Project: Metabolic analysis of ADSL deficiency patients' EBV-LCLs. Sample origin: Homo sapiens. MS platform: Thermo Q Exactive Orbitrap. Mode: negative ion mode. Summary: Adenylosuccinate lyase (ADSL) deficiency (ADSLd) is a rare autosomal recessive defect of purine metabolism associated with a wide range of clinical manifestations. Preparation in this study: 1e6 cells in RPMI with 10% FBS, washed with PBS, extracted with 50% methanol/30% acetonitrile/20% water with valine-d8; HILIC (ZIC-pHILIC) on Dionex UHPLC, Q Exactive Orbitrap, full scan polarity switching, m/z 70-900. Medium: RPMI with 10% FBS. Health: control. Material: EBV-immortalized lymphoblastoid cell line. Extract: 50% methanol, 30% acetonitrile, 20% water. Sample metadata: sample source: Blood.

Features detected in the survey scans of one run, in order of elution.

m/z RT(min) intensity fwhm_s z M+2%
131.012 3.97 5.4e4 36 - -
129.056 3.99 4.4e5 17 1 -
80.012 3.99 4.3e5 104 - -
85.030 3.99 4.1e5 5 - -
115.004 3.99 2.7e5 52 - -
227.961 3.99 1.8e5 29 - -
212.018 4.01 2.1e5 32 - -
379.978 4.01 1.5e5 27 - -
128.045 4.01 1.3e5 18 - -
410.098 4.01 1.2e5 6 - -
151.021 4.01 8.4e4 23 - -
124.002 4.01 6.6e4 77 - -
223.798 4.01 6.1e4 22 - -
539.140 4.01 6.0e4 5 - -
102.056 4.03 6.0e5 28 - -
129.032 4.03 3.2e5 8 - -
128.042 4.03 3.1e5 28 - -
388.116 4.03 2.5e5 25 - -
411.057 4.03 1.2e5 30 - -
158.082 4.03 9.6e4 6 - -
149.061 4.03 7.3e4 13 - -
224.804 4.03 6.8e4 9 - -
201.113 4.03 6.1e4 20 - -
128.062 4.03 5.8e4 13 - -
301.042 4.05 1.8e5 28 - -
219.186 4.05 1.2e5 54 - -
306.035 4.05 1.1e5 23 - -
203.056 4.05 5.7e4 9 - -
132.929 4.07 9.9e4 24 - -
264.161 4.07 7.5e4 11 - -
221.800 4.07 6.4e4 5 - -
128.009 4.07 6.2e4 11 - -
255.088 4.07 5.5e4 15 - -
128.020 4.09 3.7e5 17 - -
114.936 4.09 1.6e5 5 - -
303.997 4.09 1.1e5 32 - -
128.077 4.09 6.1e4 13 - -
279.060 4.11 7.4e5 28 1 -
129.041 4.11 9.9e4 20 - -
185.118 4.11 8.9e4 147 - -
82.030 4.11 8.9e4 52 - -
226.083 4.11 8.2e4 15 - -
207.830 4.11 5.9e4 18 - -
190.010 4.14 4.6e5 35 1 -
87.009 4.14 2.7e5 20 - -
140.986 4.14 1.3e5 29 - -
361.946 4.14 1.1e5 19 - -
366.167 4.14 8.5e4 15 - -
317.079 4.14 8.4e4 15 - -
199.098 4.14 8.3e4 163 - -
224.023 4.14 7.1e4 23 - -
123.902 4.16 6.4e5 9 - -
128.031 4.16 5.5e5 11 - -
73.029 4.16 5.0e5 9 - -
128.051 4.16 3.3e5 15 - -
128.021 4.16 2.9e5 8 - -
152.072 4.16 1.0e5 10 - -
339.123 4.16 9.5e4 30 - -
363.017 4.16 8.2e4 9 - -
103.015 4.16 7.2e4 11 - -
128.053 4.16 7.0e4 14 - -
130.039 4.18 6.1e5 30 - -
129.032 4.18 3.3e5 10 - -
129.019 4.18 2.7e5 75 - -
323.024 4.18 1.5e5 28 - -
190.016 4.18 9.7e4 15 - -
129.041 4.18 8.4e4 6 - -
118.005 4.18 8.0e4 58 - -
295.228 4.18 5.7e4 18 - -
255.982 4.20 2.8e5 38 - -
295.974 4.20 1.9e5 35 - -
218.086 4.20 1.8e5 27 - -
303.000 4.20 1.4e5 29 - -
349.126 4.20 1.0e5 20 - -
328.975 4.20 9.0e4 28 - -
127.995 4.20 7.9e4 9 - -
820.572 4.20 6.6e4 23 - -
85.030 4.22 4.5e5 18 - -
176.056 4.22 1.9e5 32 - -
297.070 4.22 1.6e5 14 - -
166.040 4.22 7.6e4 10 - -
239.065 4.22 6.7e4 10 - -
156.007 4.22 5.8e4 19 - -
94.993 4.22 5.6e4 15 - -
168.028 4.24 1.5e5 34 - -
171.031 4.24 6.2e4 6 - -
112.999 4.24 5.8e4 15 - -
129.092 4.26 7.4e5 18 - -
98.025 4.26 5.5e5 166 - -
128.024 4.26 1.5e5 19 - -
281.112 4.26 1.2e5 13 - -
239.987 4.26 7.1e4 8 - -
269.103 4.26 6.6e4 56 - -
130.102 4.28 7.6e4 10 - -
167.071 4.28 6.9e4 13 - -
146.063 4.28 6.3e4 20 - -
147.043 4.28 6.1e4 21 - -
187.072 4.30 3.6e5 32 - -
130.091 4.30 1.4e5 14 - -
146.051 4.30 8.3e4 20 - -
209.082 4.30 6.1e4 27 - -
72.009 4.30 5.9e4 97 - -
386.183 4.30 5.8e4 65 - -
130.082 4.32 1.0e5 16 - -
226.109 4.32 6.7e4 44 - -
114.902 4.32 5.9e4 15 - -
134.865 4.34 1.6e5 34 - -
176.002 4.34 1.5e5 28 - -
208.028 4.34 6.1e4 20 - -
277.145 4.34 5.7e4 10 - -
180.813 4.37 2.6e5 80 - -
132.868 4.37 2.4e5 56 - -
131.084 4.37 6.3e4 16 - -
190.044 4.37 5.6e4 20 - -
144.030 4.39 4.7e5 32 - -
176.817 4.39 3.8e5 67 - -
126.020 4.39 2.4e5 29 - -
74.025 4.39 2.0e5 39 - -
160.062 4.39 1.6e5 22 - -
104.035 4.39 1.3e5 32 - -
130.095 4.39 7.8e4 13 - -
178.815 4.41 6.0e5 80 - -
124.991 4.41 2.9e5 28 - -
165.077 4.41 1.8e5 16 - -
177.034 4.41 1.2e5 46 - -
182.810 4.41 7.1e4 14 - -
116.035 4.43 5.5e5 34 1 -
320.011 4.43 2.0e5 30 - -
189.040 4.45 4.8e5 30 - -
149.045 4.45 9.1e4 34 - -
76.970 4.47 2.8e5 18 - -
231.023 4.47 1.7e5 28 - -
219.164 4.47 1.2e5 62 - -
208.020 4.47 5.9e4 24 - -
330.172 4.47 5.6e4 86 - -
219.187 4.49 1.2e5 18 - -
219.190 4.49 5.5e4 8 - -
102.056 4.51 5.8e5 32 - -
249.171 4.51 8.6e4 118 - -
192.034 4.51 6.2e4 27 - -
219.208 4.53 6.1e4 21 - -
206.047 4.56 1.9e5 130 - -
167.035 4.56 6.2e4 48 - -
136.863 4.56 6.2e4 33 - -
208.098 4.56 6.0e4 21 - -
129.092 4.60 7.3e5 20 - -
73.030 4.60 4.8e5 18 - -
116.072 4.60 2.5e5 24 - -
214.070 4.60 9.4e4 48 - -
307.167 4.60 7.8e4 70 - -
219.141 4.60 7.5e4 13 - -
204.913 4.60 6.8e4 105 - -
130.072 4.60 6.5e4 9 - -
283.069 4.60 6.4e4 20 - -
125.900 4.62 2.5e5 24 - -
178.072 4.62 2.2e5 16 - -
85.030 4.64 4.3e5 23 - -
143.916 4.64 6.8e4 133 - -
118.051 4.64 6.4e4 115 - -
155.035 4.64 6.1e4 130 - -
102.020 4.66 4.1e5 32 - -
304.053 4.66 3.0e5 20 - -
170.079 4.66 1.1e5 30 - -
298.047 4.66 5.8e4 19 - -
342.016 4.66 5.6e4 14 - -
185.022 4.68 8.9e4 32 - -
129.056 4.70 4.6e5 136 - -
114.936 4.70 1.5e5 47 - -
283.164 4.70 1.3e5 15 - -
330.070 4.70 6.2e4 16 - -
289.056 4.70 5.8e4 18 - -
130.095 4.72 9.0e4 46 - -
135.031 4.72 6.2e4 17 - -
125.900 4.79 2.2e5 15 - -
301.121 4.79 7.5e4 10 - -
203.067 4.81 3.8e5 30 - -
219.190 4.81 5.4e4 18 - -
73.030 4.83 4.8e5 10 - -
129.092 4.85 7.2e5 6 - -
84.009 4.87 7.8e5 39 - -
102.056 4.87 6.6e5 38 - -
322.009 4.87 2.0e5 22 - -
139.976 4.87 6.9e4 80 - -
233.022 4.87 6.8e4 17 - -
80.917 4.89 2.8e5 41 - -
319.077 4.89 6.9e4 13 - -
76.970 4.91 3.2e5 21 - -
121.051 4.96 3.8e5 17 - -
188.036 4.96 1.3e5 20 - -
219.186 4.96 1.1e5 76 - -
120.046 4.96 6.0e4 99 - -
232.026 4.98 7.7e4 19 - -
369.134 4.98 7.1e4 20 - -
272.019 4.98 5.6e4 43 - -
116.929 5.00 5.2e5 84 - -
73.030 5.00 4.8e5 15 - -
157.025 5.00 2.1e5 28 - -
113.036 5.00 1.0e5 38 - -
219.167 5.00 9.2e4 8 - -
194.940 5.00 6.1e4 24 - -
